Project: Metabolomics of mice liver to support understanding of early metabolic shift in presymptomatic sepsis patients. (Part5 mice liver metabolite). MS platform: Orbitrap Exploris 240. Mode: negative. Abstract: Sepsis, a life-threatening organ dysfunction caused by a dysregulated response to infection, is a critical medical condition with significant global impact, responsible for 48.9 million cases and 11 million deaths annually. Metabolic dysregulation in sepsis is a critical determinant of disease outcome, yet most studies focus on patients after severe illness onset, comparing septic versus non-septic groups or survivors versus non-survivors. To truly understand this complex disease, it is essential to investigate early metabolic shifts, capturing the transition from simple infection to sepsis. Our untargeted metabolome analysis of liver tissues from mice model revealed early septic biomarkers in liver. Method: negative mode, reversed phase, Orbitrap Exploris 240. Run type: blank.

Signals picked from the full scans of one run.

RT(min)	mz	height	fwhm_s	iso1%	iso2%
0.05	100.934	6.9e5	3	-	-
0.05	102.949	4.5e5	3	-	-
0.05	347.832	1.2e5	4	-	-
0.06	177.957	6.6e5	10	-	-
0.07	221.947	1.3e6	9	-	-
0.07	211.918	6.6e5	9	-	-
0.07	167.928	3.8e5	7	-	-
0.07	213.915	2.1e5	7	-	-
0.07	143.935	1.4e5	57	-	-
0.07	169.925	1.3e5	6	-	-
0.09	145.931	2.3e6	8	-	-
0.09	348.859	1.9e5	57	-	-
0.10	102.949	9.1e5	3	2	-
0.10	656.715	2.6e5	7	28	10
0.10	304.869	2.1e5	56	-	-
0.10	511.793	1.8e5	17	28	-
0.10	465.787	1.6e5	55	32	-
0.11	146.939	2.5e6	13	-	-
0.11	190.928	1.6e6	13	-	-
0.11	336.859	8.4e5	7	9	16
0.11	152.979	3.0e5	14	-	-
0.11	554.720	1.4e5	7	26	46
0.11	494.790	1.2e5	15	23	38
0.12	180.900	4.6e5	11	-	-
0.12	326.830	2.9e5	7	12	31
0.12	308.864	2.5e5	6	-	-
0.12	136.910	2.4e5	12	-	-
0.12	307.856	2.3e5	24	-	-
0.12	170.871	1.6e5	22	-	-
0.12	144.943	1.5e5	12	-	-
0.12	182.897	1.4e5	14	-	-
0.15	98.907	4.1e5	12	-	-
0.15	126.881	1.6e5	18	-	-
0.17	160.842	1.4e5	51	-	-
0.21	132.868	1.8e6	18	-	-
0.21	234.761	1.8e5	12	-	-
0.23	136.863	5.7e5	17	-	-
0.23	157.872	5.5e5	22	-	-
0.23	232.764	2.4e5	12	-	-
0.23	344.866	1.7e5	39	-	-
0.23	159.869	1.4e5	21	-	-
0.23	230.766	1.3e5	11	-	-
0.23	162.839	1.2e5	55	-	-
0.25	134.865	1.7e6	17	-	-
0.25	155.874	8.2e5	22	-	-
0.26	112.986	4.1e5	7	-	-
0.26	102.949	4.1e5	4	-	-
0.31	229.874	2.2e5	58	-	-
0.31	154.947	1.5e5	51	-	-
0.33	125.873	1.1e6	11	-	-
0.37	170.941	2.9e5	50	-	-
0.38	198.936	9.3e5	51	-	-
0.39	145.931	2.0e6	22	-	-
0.46	112.986	4.2e5	5	-	-
0.48	137.899	6.3e5	21	3	-
0.52	135.902	2.2e6	49	3	-
0.52	197.902	7.1e5	43	-	-
0.52	129.936	3.8e5	3	-	-
0.52	199.899	2.5e5	44	-	-
0.52	153.913	2.1e5	42	-	-
0.52	123.902	1.7e5	27	-	-
0.52	144.923	1.2e5	6	-	-
0.52	85.947	1.2e5	3	-	-
0.71	145.931	2.0e6	15	-	-
0.71	207.931	9.0e5	49	-	-
0.71	179.936	1.8e5	45	-	-
0.72	223.902	1.5e5	43	-	-
0.74	127.870	1.2e6	30	-	-
0.74	187.874	2.5e5	41	-	-
0.74	123.902	1.9e5	18	-	-
0.74	133.907	1.4e5	40	-	-
0.76	125.873	1.7e6	25	-	-
0.76	209.834	1.7e5	38	-	-
0.76	143.884	1.2e5	39	-	-
0.80	205.840	5.4e5	39	4	100
0.80	163.847	2.2e5	38	-	-
0.80	189.871	1.8e5	42	-	-
0.83	219.845	1.6e5	51	-	-
0.85	233.931	1.5e5	57	-	-
0.87	129.867	1.9e5	38	-	-
0.90	145.931	1.9e6	13	-	-
0.91	225.897	2.4e6	44	-	-
0.91	235.926	2.2e6	58	-	-
0.91	227.894	7.8e5	43	-	-
0.91	133.907	1.3e5	5	-	-
0.94	219.863	2.3e5	40	-	-
0.95	215.868	2.0e6	41	2	64
0.95	125.873	1.7e6	13	-	-
0.95	127.870	1.1e6	13	3	-
0.95	100.934	2.6e5	4	-	-
0.95	161.850	2.1e5	37	-	-
0.95	238.875	1.4e5	38	-	-
0.99	246.965	7.5e5	4	4	-
0.99	294.947	2.9e5	2	-	-
0.99	274.960	2.8e5	4	-	-
0.99	266.952	2.8e5	2	-	-
0.99	238.957	2.3e5	2	-	-
0.99	176.979	2.2e5	4	-	-
0.99	222.985	2.2e5	3	-	-
0.99	106.993	1.7e5	4	-	-
